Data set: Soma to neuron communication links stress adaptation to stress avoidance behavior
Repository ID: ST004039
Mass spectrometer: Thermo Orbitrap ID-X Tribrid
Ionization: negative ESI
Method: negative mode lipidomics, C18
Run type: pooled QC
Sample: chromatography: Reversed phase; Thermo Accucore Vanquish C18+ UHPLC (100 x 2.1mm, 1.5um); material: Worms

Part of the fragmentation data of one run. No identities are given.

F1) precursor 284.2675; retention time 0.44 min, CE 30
52.9481(10)
59.0141(16)
232.1299(11)
284.2680(100)

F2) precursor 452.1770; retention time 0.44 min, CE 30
52.1121(39)
61.9884(100)
75.6263(29)
101.5792(30)
156.9389(38)
181.3775(30)
213.4549(32)
232.0162(31)
238.4875(33)

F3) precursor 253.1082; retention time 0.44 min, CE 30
67.9392(37)
113.9072(34)
157.8170(40)
209.1546(100)

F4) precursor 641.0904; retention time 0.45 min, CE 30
125.9508(100)
149.8778(79)
384.2599(91)
524.0864(92)

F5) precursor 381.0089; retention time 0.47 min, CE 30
54.2058(16)
61.9883(33)
67.5777(18)
76.8034(18)
78.4693(21)
158.3804(16)
217.0038(100)
255.3487(19)
268.5138(16)

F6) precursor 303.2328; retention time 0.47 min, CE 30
52.9095(24)
59.0139(100)
93.9996(31)
185.1085(24)
303.2309(55)

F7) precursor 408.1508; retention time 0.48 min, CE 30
61.9883(100)
70.0597(38)
356.2691(34)
401.3718(31)

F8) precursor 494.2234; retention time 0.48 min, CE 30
61.9884(100)
116.1254(21)
215.1805(21)
285.1658(22)

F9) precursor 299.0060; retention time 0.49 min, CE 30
59.0141(37)
87.0092(22)
217.0029(100)

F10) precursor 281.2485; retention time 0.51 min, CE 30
281.1402(1)
281.1829(1)
281.2486(100)
281.3136(1)
281.3295(1)

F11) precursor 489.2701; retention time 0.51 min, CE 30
59.0138(100)
62.7088(68)
85.6978(68)
383.5743(77)

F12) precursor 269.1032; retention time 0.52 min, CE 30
53.0230(100)

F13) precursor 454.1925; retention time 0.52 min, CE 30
61.9884(100)
152.9640(27)
343.0381(23)
388.4766(23)

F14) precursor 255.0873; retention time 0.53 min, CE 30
87.0087(100)

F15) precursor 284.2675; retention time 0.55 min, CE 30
96.8866(10)
98.9348(12)
126.8875(11)
139.1090(10)
284.2671(100)

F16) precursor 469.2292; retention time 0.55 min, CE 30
50.0965(29)
56.5369(25)
61.9883(100)
66.0588(25)
317.4281(28)
323.4640(28)
379.3815(24)

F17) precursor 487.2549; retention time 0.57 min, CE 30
59.0138(100)
61.9883(94)
87.0087(74)
361.4760(78)

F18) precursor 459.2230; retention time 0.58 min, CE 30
59.0140(100)
61.0797(50)
61.9882(95)
74.9035(48)
256.0654(49)
459.2294(64)

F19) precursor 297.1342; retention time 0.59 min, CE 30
181.0029(100)

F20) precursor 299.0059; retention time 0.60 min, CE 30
59.0140(91)
217.0043(100)
281.2132(52)
282.9962(97)

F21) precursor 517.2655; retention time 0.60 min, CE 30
56.5404(90)
57.3087(84)
59.0136(100)
64.6740(79)
218.8685(75)
253.3946(96)
511.2185(100)

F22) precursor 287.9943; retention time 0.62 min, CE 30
59.0140(100)
76.8754(13)
78.8791(14)
164.0277(13)
259.2143(14)
272.2014(12)

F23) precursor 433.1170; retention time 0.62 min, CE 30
59.0139(90)
284.9750(100)

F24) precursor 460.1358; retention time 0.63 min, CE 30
61.9883(100)
65.1574(7)
74.7506(8)
112.1358(7)
118.3118(8)

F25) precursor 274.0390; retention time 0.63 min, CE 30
127.2665(5)
166.2335(5)
274.0385(100)

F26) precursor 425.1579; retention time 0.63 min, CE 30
59.0141(100)
61.9884(94)
85.4820(68)
93.2969(69)
173.4857(86)

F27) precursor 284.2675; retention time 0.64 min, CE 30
59.0139(36)
77.8841(9)
205.0868(9)
284.2684(100)

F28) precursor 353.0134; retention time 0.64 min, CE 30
61.9883(20)
65.7590(16)
79.6360(19)
175.5124(18)
241.5409(21)
299.0266(100)

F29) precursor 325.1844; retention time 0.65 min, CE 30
59.0137(20)
252.1285(13)
308.7401(11)
325.1855(100)

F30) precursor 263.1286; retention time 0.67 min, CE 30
59.0139(89)
87.0453(83)
158.0569(53)
193.1242(100)
245.1206(67)
263.1310(81)

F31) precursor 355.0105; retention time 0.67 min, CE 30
59.0140(46)
100.1097(20)
136.9942(21)
207.9160(18)
277.1241(100)
299.0278(68)

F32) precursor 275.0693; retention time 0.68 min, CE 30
59.0139(100)
66.0537(29)
205.1334(31)

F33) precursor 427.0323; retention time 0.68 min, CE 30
53.9500(13)
59.0139(32)
61.9883(17)
85.9279(13)
269.6989(15)
299.0264(100)
346.9554(13)
357.0135(35)
373.0469(19)

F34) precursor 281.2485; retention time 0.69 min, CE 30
61.9884(3)
92.9830(1)
116.9722(2)
150.0424(5)
237.1468(2)
281.2486(100)

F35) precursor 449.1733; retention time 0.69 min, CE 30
61.9883(100)
72.8271(76)
105.0883(63)
112.5552(72)
253.1638(61)

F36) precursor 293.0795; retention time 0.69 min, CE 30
59.0139(92)
117.9120(56)
119.9473(100)
193.1608(60)
232.9883(63)

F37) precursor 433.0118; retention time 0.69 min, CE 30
58.0645(18)
59.0139(63)
61.9883(48)
91.1014(20)
173.0623(19)
284.9731(100)
433.0138(56)

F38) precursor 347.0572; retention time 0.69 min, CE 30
51.7530(16)
52.7595(18)
59.0138(100)
61.9883(29)
64.4144(15)
71.3619(17)
111.6739(18)
115.5115(15)
151.2707(14)

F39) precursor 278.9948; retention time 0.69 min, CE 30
59.0139(100)
75.0037(77)
221.0810(88)
225.0078(89)

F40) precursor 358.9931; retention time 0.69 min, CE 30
59.0139(100)
61.9883(40)
191.1425(18)
342.9600(35)
358.9925(83)

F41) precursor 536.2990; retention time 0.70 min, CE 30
61.9882(100)
87.9270(19)
110.8650(20)
198.8814(20)
281.2502(71)

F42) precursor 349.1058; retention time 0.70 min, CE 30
59.0139(60)
61.9884(100)
66.0368(39)
227.0143(43)
247.1331(41)

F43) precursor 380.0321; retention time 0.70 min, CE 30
61.9882(100)
73.5131(12)
78.1701(11)
88.7081(10)
138.9877(12)
216.4971(11)
306.8011(10)

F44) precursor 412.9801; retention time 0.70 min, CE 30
51.9682(75)
55.8692(74)
59.0139(100)
311.5392(68)

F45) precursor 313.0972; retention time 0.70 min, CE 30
59.0139(100)
61.9885(29)
87.0090(30)
143.9014(28)
281.1155(47)

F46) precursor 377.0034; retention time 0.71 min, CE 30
59.0138(54)
61.9884(100)
250.0959(27)
284.9746(54)
318.3927(28)
358.9931(74)

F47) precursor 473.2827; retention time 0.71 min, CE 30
59.0139(100)
473.2828(5)

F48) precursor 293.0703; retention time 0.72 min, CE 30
183.8993(9)
193.1606(11)
200.0249(11)
232.1850(8)
236.1064(15)
246.9327(9)
293.0703(100)

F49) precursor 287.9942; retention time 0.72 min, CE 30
59.0138(100)
68.8921(15)
256.1831(16)

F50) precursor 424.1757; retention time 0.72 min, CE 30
51.3087(37)
61.9883(100)
66.7331(36)
90.8491(38)
96.3595(36)
128.7879(35)
129.8066(36)
320.1657(46)
390.5975(37)

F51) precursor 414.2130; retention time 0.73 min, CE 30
54.1666(31)
57.8581(29)
99.0090(100)
103.3935(33)
106.3459(24)
156.2629(26)

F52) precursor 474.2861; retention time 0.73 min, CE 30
59.0138(100)
60.0170(7)
61.9883(2)
474.2855(5)

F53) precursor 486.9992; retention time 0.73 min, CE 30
59.0139(100)
115.0403(40)
141.0179(75)
352.0187(42)

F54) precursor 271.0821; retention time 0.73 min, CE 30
50.0585(30)
59.0138(100)
132.9813(27)

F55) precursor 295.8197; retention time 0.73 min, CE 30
134.0470(100)
195.0956(8)
196.9443(7)
208.9243(8)
213.1500(8)
228.0200(8)

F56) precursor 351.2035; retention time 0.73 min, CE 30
51.0248(7)
59.0142(9)
199.8169(6)
351.2049(100)

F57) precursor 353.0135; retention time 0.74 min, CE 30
59.0139(100)
60.7246(78)
61.7634(73)
68.7179(71)
69.6437(74)
108.1635(71)
308.7198(72)

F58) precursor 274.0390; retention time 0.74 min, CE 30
59.0139(100)
70.0685(34)
274.0386(75)

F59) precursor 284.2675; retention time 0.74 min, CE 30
59.0139(85)
277.7094(11)
284.2676(100)

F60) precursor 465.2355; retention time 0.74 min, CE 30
70.0386(9)
221.0837(20)
224.9191(10)
333.1917(23)
465.2351(100)
